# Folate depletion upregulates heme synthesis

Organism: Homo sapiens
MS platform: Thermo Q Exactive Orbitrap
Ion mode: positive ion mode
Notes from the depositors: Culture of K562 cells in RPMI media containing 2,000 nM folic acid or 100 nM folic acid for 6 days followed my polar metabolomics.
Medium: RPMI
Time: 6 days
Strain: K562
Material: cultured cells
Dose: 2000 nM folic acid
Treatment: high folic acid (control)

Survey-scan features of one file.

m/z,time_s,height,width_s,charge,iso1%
513.140,578,1.9e6,11,-,-
76.039,580,2.4e6,13,-,-
84.045,582,1.4e7,15,1,4
216.063,582,1.2e7,15,1,6
106.050,582,6.2e6,13,-,-
184.006,582,3.4e6,11,-,-
86.096,582,1.8e6,8,-,-
184.074,584,1.9e9,17,1,5
148.061,584,2.2e8,13,1,6
367.140,584,1.9e8,15,1,11
102.055,584,1.2e7,15,1,5
125.000,584,6.9e6,19,-,-
185.071,584,5.5e6,21,-,-
176.056,584,3.2e6,15,-,-
399.130,584,2.5e6,11,-,-
98.984,584,1.9e6,28,-,-
184.081,586,8.7e6,15,-,-
427.107,586,3.5e6,19,-,-
550.206,586,3.2e6,11,1,18
184.087,586,2.5e6,17,-,-
158.045,586,1.8e6,15,-,-
206.055,588,6.5e6,21,-,-
184.141,588,3.5e6,17,-,-
184.009,588,2.2e6,17,-,-
389.122,588,2.2e6,11,-,-
88.039,592,3.8e6,9,-,-
134.045,595,2.5e7,13,1,6
262.051,595,1.7e7,45,-,-
116.034,595,3.5e6,11,-,-
104.107,597,2.3e7,9,-,-
428.037,599,8.4e6,15,1,10
339.070,603,6.6e6,13,1,10
245.113,608,3.4e6,15,1,10
138.055,608,2.7e6,15,-,-
104.107,610,1.4e8,19,1,6
608.090,610,1.4e7,13,1,19
204.087,610,7.1e6,13,1,9
147.077,610,4.9e6,58,1,7
120.066,610,2.6e6,22,-,-
166.071,612,5.9e7,22,1,6
122.071,616,2.9e6,13,-,-
118.086,618,2.5e6,9,-,-
231.098,621,2.4e6,15,1,11
122.071,625,3.5e6,20,1,7
105.110,625,2.6e6,11,-,-
265.112,627,1.3e7,30,1,13
241.031,627,6.2e6,13,1,7
156.077,627,2.3e6,24,1,8
104.107,629,2.8e7,11,-,-
118.086,631,2.8e6,238,-,-
230.066,636,3.2e6,17,1,8
338.077,636,2.3e6,15,1,8
335.074,642,2.2e6,13,1,11
223.075,647,4.5e6,13,1,7
308.091,649,1.8e7,39,-,-
203.053,649,5.6e6,11,1,7
246.061,651,6.0e6,15,1,10
136.062,651,3.2e6,6,-,-
508.004,655,8.3e7,13,1,12
529.972,655,8.2e6,15,1,23
136.062,655,4.9e6,11,1,7
287.064,659,5.0e6,13,1,7
422.036,662,2.3e6,17,1,10
186.016,662,2.3e6,13,-,-
584.090,662,2.0e6,17,1,19
405.010,664,7.2e6,17,1,11
351.067,668,2.7e6,15,1,11
709.935,670,4.2e6,28,-,-
291.130,670,3.9e6,13,1,10
710.221,670,2.8e6,32,-,-
621.444,670,2.8e6,30,-,-
621.194,670,2.3e6,32,2,65
621.570,670,2.2e6,32,-,-
710.078,672,4.2e6,28,-,-
621.319,672,3.2e6,28,-,-
709.792,675,3.0e6,30,-,-
710.365,675,1.9e6,26,-,-
305.098,677,1.6e7,13,1,12
148.061,677,7.1e6,15,1,5
375.115,679,1.4e7,15,1,14
427.095,679,6.2e6,13,1,17
327.080,679,5.9e6,13,1,11
350.156,679,4.4e6,13,1,13
277.103,683,2.8e6,13,1,11
242.642,690,8.0e6,20,2,22
340.081,696,7.3e6,13,1,10
169.097,696,3.3e6,28,1,9
635.142,705,2.3e6,13,1,23
613.159,707,3.4e7,13,1,24
307.083,709,3.0e7,15,2,24
308.082,709,2.0e6,15,2,28
263.087,714,2.8e6,15,1,11
506.944,716,2.5e6,15,1,25
331.077,716,2.2e6,13,1,13
484.976,718,1.6e7,15,1,10
212.095,718,1.2e7,156,1,8
502.003,718,6.5e6,15,1,11
276.196,718,2.9e6,521,-,-
322.993,727,1.6e7,15,1,6
341.003,727,4.9e6,15,1,7
